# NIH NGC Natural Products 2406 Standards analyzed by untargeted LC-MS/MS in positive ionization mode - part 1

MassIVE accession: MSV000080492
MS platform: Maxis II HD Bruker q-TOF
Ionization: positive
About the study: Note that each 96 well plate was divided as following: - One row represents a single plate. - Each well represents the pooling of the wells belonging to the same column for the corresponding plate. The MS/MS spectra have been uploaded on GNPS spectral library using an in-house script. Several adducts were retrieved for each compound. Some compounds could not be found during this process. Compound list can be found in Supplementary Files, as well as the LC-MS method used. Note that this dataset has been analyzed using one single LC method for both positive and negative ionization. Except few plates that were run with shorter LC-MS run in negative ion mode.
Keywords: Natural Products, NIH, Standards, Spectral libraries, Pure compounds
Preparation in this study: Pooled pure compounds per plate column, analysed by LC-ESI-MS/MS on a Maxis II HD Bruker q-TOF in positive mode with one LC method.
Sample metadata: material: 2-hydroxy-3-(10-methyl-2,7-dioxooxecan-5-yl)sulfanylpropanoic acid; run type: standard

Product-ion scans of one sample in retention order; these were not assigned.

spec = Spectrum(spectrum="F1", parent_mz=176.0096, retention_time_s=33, moz=[76.999,86.002,86.991,95.009,96.004,100.983,104.015,116.005,125.013,146.008], i=[17,74,16,100,24,8,48,17,25,19])

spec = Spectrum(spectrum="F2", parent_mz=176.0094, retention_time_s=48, moz=[76.998,86.003,89.002,95.009,96.005,104.015,107.003,116.004,125.012,137.005], i=[23,36,8,100,21,66,10,28,19,11])

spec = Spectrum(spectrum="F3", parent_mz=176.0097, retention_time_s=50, moz=[76.996,86.004,86.994,95.009,96.000,104.015,105.013,107.000,116.009,125.010], i=[21,59,16,100,10,46,7,17,22,18])

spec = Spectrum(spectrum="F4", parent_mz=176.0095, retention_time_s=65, moz=[76.997,77.968,77.991,86.002,89.005,95.009,95.996,104.014,116.006,146.007], i=[15,6,6,58,5,100,5,23,5,12])

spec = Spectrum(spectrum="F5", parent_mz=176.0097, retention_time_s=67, moz=[73.981,77.000,86.005,95.010,96.006,104.016,116.005,118.949,142.001,146.007], i=[3,8,20,100,11,27,14,4,4,4])

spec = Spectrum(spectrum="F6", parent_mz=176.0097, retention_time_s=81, moz=[77.989,86.004,95.009,95.999,104.006,104.992,116.006,125.009,146.008,147.011], i=[5,28,100,6,26,6,26,8,11,5])

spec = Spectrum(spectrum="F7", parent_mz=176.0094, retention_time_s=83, moz=[74.983,86.004,86.990,95.009,96.004,99.006,104.016,110.978,116.004,125.014], i=[15,64,9,100,17,8,32,8,43,29])

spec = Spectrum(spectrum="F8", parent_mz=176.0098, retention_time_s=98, moz=[77.990,86.003,87.000,89.069,94.964,95.010,95.959,96.002,104.013,116.005], i=[12,32,22,6,8,100,6,16,15,32])

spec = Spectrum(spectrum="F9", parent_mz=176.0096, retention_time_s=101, moz=[76.999,86.004,94.989,95.010,95.996,103.992,104.011,116.006,116.996,118.001], i=[8,32,4,100,15,5,26,31,5,4])

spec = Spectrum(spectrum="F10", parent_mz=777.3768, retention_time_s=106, moz=[113.059,194.128,195.115,211.160,212.139,323.209,324.194,341.220,453.273,454.273], i=[24,5,7,5,10,25,12,22,100,21])

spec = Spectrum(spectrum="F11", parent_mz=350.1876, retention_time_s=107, moz=[132.064,137.036,227.916,272.053,312.144,323.059,350.187], i=[1,2,1,1,2,1,100])

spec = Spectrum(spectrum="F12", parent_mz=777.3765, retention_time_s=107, moz=[95.050,113.061,195.111,323.204,324.198,341.224,436.256,453.272,454.276,615.327], i=[8,36,7,21,23,29,7,100,22,8])

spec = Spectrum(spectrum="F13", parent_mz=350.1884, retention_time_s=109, moz=[113.037,119.121,126.970,152.934,165.062,181.042,236.142,252.993,348.368,350.188], i=[1,1,1,1,2,1,1,1,1,100])

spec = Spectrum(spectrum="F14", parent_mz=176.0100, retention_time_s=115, moz=[76.997,77.988,86.003,86.996,95.009,95.996,104.014,116.006,120.964,125.011], i=[14,7,71,17,100,11,27,31,7,7])

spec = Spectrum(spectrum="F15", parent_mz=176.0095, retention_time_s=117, moz=[77.990,86.002,86.991,95.009,97.000,104.014,116.005,120.964,125.012,146.009], i=[8,38,7,100,8,38,27,3,5,7])

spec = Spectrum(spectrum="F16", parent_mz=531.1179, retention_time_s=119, moz=[79.021,81.020,85.028,119.034,137.025,155.034,281.063,299.037,299.076], i=[28,4,12,4,100,7,11,4,16])

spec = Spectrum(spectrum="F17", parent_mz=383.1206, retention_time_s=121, moz=[79.021,85.028,99.080,105.002,137.097,143.016,147.082,183.102,189.022,287.095], i=[73,14,8,11,8,9,6,100,74,6])

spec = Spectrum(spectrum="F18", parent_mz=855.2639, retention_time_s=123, moz=[70.065,96.080,113.106,114.091,121.028,233.128,234.131,551.166,552.169], i=[6,21,16,17,16,79,6,100,30])

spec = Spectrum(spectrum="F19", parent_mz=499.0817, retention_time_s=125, moz=[221.049,239.059,256.981,257.069,315.056,343.050,361.063,379.072,421.065,422.067], i=[18,42,13,71,17,20,100,19,64,8])

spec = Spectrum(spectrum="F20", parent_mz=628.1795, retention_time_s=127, moz=[183.101,184.105,189.020,239.058,257.071,315.057,324.078,325.079,343.051,361.063], i=[61,12,17,21,18,14,100,11,12,44])

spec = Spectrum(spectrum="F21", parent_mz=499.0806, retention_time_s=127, moz=[213.080,221.047,239.058,257.070,297.046,315.054,343.051,361.063,421.066,422.067], i=[12,20,69,60,15,30,22,100,68,10])

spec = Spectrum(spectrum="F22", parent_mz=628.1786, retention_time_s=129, moz=[85.027,165.093,183.102,239.058,257.067,297.032,315.060,324.078,343.057,361.064], i=[32,15,62,17,32,16,31,100,17,55])

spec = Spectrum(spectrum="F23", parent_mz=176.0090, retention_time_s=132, moz=[76.999,86.003,86.993,93.068,95.009,95.987,100.984,104.015,116.006,146.009], i=[13,64,15,5,100,7,7,41,22,6])

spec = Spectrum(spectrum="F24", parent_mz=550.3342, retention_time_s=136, moz=[70.061,82.063,89.059,133.086,179.118,180.123,207.112,208.116,327.201], i=[5,4,7,3,100,12,60,7,37])

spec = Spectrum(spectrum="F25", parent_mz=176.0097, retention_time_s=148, moz=[76.997,86.003,86.996,95.010,95.999,103.994,104.015,107.000,116.005,125.012], i=[22,94,21,100,17,15,47,23,46,26])

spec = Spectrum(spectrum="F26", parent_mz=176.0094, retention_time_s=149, moz=[76.998,86.004,86.996,95.008,96.005,104.012,107.002,108.012,116.005,125.010], i=[27,71,11,100,13,41,15,6,51,6])

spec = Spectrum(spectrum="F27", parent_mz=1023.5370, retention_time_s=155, moz=[85.065,95.048,109.027,109.064,125.095,139.109,143.108,205.153,589.302,951.497], i=[15,14,23,18,100,14,26,15,13,14])

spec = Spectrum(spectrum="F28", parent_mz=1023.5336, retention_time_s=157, moz=[107.085,109.028,109.064,113.095,123.080,125.095,131.084,137.061,143.106,223.172], i=[14,38,10,10,11,100,11,12,26,14])

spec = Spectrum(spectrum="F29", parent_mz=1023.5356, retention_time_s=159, moz=[109.027,109.063,125.094,126.100,131.081,139.112,143.103,161.096,934.478,951.485], i=[54,34,100,16,18,13,22,15,13,19])

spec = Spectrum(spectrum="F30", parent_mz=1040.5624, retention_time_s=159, moz=[107.088,111.082,112.085,123.080,125.097,143.106,205.087,837.450,933.482,952.488], i=[38,19,17,25,100,18,25,19,30,18])

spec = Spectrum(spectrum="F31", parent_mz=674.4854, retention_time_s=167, moz=[107.086,109.102,155.107,173.117,174.123,275.206,293.209,346.257,500.247,509.251], i=[8,39,46,100,9,27,21,20,12,16])

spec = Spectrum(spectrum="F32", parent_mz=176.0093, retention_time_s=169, moz=[76.996,86.003,95.009,96.005,104.014,107.001,116.004,118.944,125.012,146.004], i=[9,30,100,8,24,9,10,4,6,4])

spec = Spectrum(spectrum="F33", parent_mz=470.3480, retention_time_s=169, moz=[84.081,95.084,97.103,125.095,142.122,189.115,211.133,293.212,311.219,470.347], i=[12,2,3,3,22,3,5,10,2,100])

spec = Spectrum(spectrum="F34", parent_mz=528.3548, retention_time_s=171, moz=[140.078,140.106,152.105,168.102,180.105,216.124,370.223,492.340,510.337,528.349], i=[23,45,25,38,26,19,100,47,67,66])

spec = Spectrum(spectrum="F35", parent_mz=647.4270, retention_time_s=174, moz=[88.076,125.061,130.087,206.118,207.122,221.130,278.140,317.184,360.215,647.429], i=[6,13,10,100,12,53,13,7,8,82])

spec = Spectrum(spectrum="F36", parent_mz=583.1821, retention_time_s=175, moz=[409.094,427.102,505.147,517.142,529.143,547.153,553.152,565.168,566.175,583.177], i=[19,35,13,10,16,19,11,67,13,100])

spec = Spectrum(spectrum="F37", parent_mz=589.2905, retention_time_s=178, moz=[79.021,85.101,95.084,97.029,127.039,145.049,151.148,169.159,313.202,331.209], i=[62,9,9,16,22,8,15,8,50,100])

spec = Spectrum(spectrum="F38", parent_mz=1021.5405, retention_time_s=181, moz=[79.050,85.027,95.087,127.038,137.061,145.051,151.127,313.199,331.213,332.210], i=[15,31,22,23,19,21,15,34,100,21])

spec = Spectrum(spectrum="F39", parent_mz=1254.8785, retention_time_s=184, moz=[109.100,177.164,313.254,341.247,359.259,360.261,377.269,395.282,413.290,414.294], i=[9,41,9,26,52,11,54,26,100,18])

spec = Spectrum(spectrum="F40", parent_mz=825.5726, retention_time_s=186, moz=[109.102,123.116,161.095,177.163,341.247,359.258,360.260,377.270,395.282,413.295], i=[28,37,59,56,61,100,26,81,33,33])

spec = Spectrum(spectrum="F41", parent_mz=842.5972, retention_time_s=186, moz=[135.116,137.131,161.094,177.162,341.242,359.256,377.271,395.275,413.287,433.256], i=[29,22,29,26,30,71,100,38,80,100])

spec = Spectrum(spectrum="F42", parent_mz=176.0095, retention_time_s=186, moz=[79.019,86.003,86.992,95.009,99.012,104.016,107.005,116.006,125.010,146.006], i=[8,26,6,100,8,31,8,15,12,9])

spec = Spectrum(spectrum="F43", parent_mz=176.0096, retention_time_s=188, moz=[86.005,87.001,90.001,95.009,96.009,104.013,105.010,116.006,117.002,125.011], i=[49,6,6,100,19,53,8,50,7,14])

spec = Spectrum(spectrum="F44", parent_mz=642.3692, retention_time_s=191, moz=[71.054,97.030,115.075,127.039,151.148,313.205,331.211,332.213,471.206,546.287], i=[9,9,11,13,15,14,100,9,9,7])

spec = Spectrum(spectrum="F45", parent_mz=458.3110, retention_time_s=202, moz=[95.085,107.084,109.101,135.116,137.060,161.095,177.164,341.247,359.260,377.272], i=[42,38,52,45,52,49,100,88,74,42])

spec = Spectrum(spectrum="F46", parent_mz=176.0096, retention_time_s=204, moz=[77.002,86.003,86.988,95.009,96.000,104.015,116.007,116.997,117.992,146.009], i=[16,50,15,100,12,23,37,11,12,16])

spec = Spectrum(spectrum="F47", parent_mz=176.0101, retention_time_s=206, moz=[85.988,86.002,86.996,95.010,96.003,104.014,107.001,116.007,118.000,120.002], i=[7,26,5,100,13,15,9,30,6,5])

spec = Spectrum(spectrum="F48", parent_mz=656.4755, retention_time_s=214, moz=[93.068,97.102,109.101,155.108,156.108,171.104,173.118,189.114,275.201,293.208], i=[28,16,20,60,20,29,100,15,79,45])

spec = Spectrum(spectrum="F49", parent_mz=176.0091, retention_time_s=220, moz=[76.997,77.987,86.005,95.009,104.015,105.015,106.999,107.988,116.005,125.010], i=[8,8,38,100,30,7,9,6,14,7])

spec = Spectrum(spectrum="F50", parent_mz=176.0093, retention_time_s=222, moz=[76.998,85.995,87.991,95.010,104.014,105.012,109.983,116.006,120.002,125.010], i=[12,28,11,62,100,10,12,87,13,23])

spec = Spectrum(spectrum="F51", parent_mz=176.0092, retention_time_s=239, moz=[86.004,95.010,100.978,104.012,106.999,109.990,116.005,120.966,125.017,146.007], i=[19,100,7,11,5,7,18,6,13,11])

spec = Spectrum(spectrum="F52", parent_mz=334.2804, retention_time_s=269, moz=[71.069,79.021,88.075,102.091,105.005,123.090,256.262,256.300,257.268], i=[8,28,8,6,4,5,100,8,11])

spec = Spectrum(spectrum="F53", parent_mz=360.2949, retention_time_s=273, moz=[79.020,97.102,138.131,149.131,166.939,184.206,247.240,265.250,268.894,282.282], i=[100,8,6,6,5,6,9,17,6,30])

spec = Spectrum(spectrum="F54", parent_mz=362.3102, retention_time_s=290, moz=[79.021,88.076,284.297,285.275,285.302,298.887], i=[36,4,100,4,15,3])

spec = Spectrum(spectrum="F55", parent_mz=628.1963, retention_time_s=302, moz=[73.047,223.065,225.044,266.998,281.051,285.012,299.061,355.070,359.032,371.103], i=[13,40,56,14,16,50,58,100,22,47])

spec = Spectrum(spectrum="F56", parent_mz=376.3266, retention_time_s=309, moz=[78.993,79.021,80.020,81.019,112.050,156.139,183.071,298.209,298.313,299.300], i=[4,87,4,4,4,5,5,5,100,12])

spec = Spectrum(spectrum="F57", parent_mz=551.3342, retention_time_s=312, moz=[173.039,249.065,305.132,306.130,361.193,362.193,417.255,418.255,473.319,474.329], i=[10,60,64,21,100,19,55,12,82,13])

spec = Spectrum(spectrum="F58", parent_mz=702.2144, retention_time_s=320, moz=[73.047,91.057,223.064,225.042,285.010,299.062,355.068,359.029,371.102,429.089], i=[38,34,57,78,69,100,96,59,70,48])

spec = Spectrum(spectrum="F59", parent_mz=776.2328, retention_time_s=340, moz=[73.047,223.063,225.044,285.010,299.063,355.071,356.073,359.028,371.101,429.087], i=[27,24,51,50,100,79,25,41,52,32])

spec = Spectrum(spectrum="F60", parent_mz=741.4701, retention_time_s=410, moz=[327.083,383.145,439.209,495.268,496.275,551.336,607.400,608.400,663.462,664.469], i=[23,36,60,88,21,55,61,18,100,36])

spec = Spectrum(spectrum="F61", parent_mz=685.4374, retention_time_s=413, moz=[117.086,205.189,233.900,237.114,296.998,439.218,561.226,568.933,651.202,685.445], i=[2,3,3,3,3,2,3,3,3,100])

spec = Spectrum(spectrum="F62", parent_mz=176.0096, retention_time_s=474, moz=[77.987,86.003,86.998,95.009,96.001,104.013,107.000,116.005,125.011,146.009], i=[7,38,8,100,11,28,8,33,10,9])

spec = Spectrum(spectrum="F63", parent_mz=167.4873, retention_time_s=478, moz=[69.998,100.001,100.987,101.998,102.970,102.995,108.016,111.002,120.979,138.016], i=[13,100,9,47,9,11,26,10,13,22])

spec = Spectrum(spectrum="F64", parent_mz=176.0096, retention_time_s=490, moz=[77.002,86.003,86.995,95.009,96.010,104.015,108.995,116.007,117.007,125.009], i=[8,55,16,100,8,37,9,80,10,13])

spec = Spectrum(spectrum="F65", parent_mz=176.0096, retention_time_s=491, moz=[73.974,76.999,86.003,95.009,97.996,104.015,116.007,125.010,137.004,146.010], i=[8,14,26,100,10,71,65,19,15,29])

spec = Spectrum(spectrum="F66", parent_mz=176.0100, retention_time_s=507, moz=[76.996,86.004,86.994,87.008,95.010,96.000,104.015,107.001,116.006,137.004], i=[13,62,14,13,100,10,32,6,41,7])

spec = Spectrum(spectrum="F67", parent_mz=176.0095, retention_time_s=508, moz=[78.023,86.003,86.991,87.030,95.009,104.016,116.006,125.012,146.007,155.947], i=[6,42,9,6,100,25,6,9,11,6])
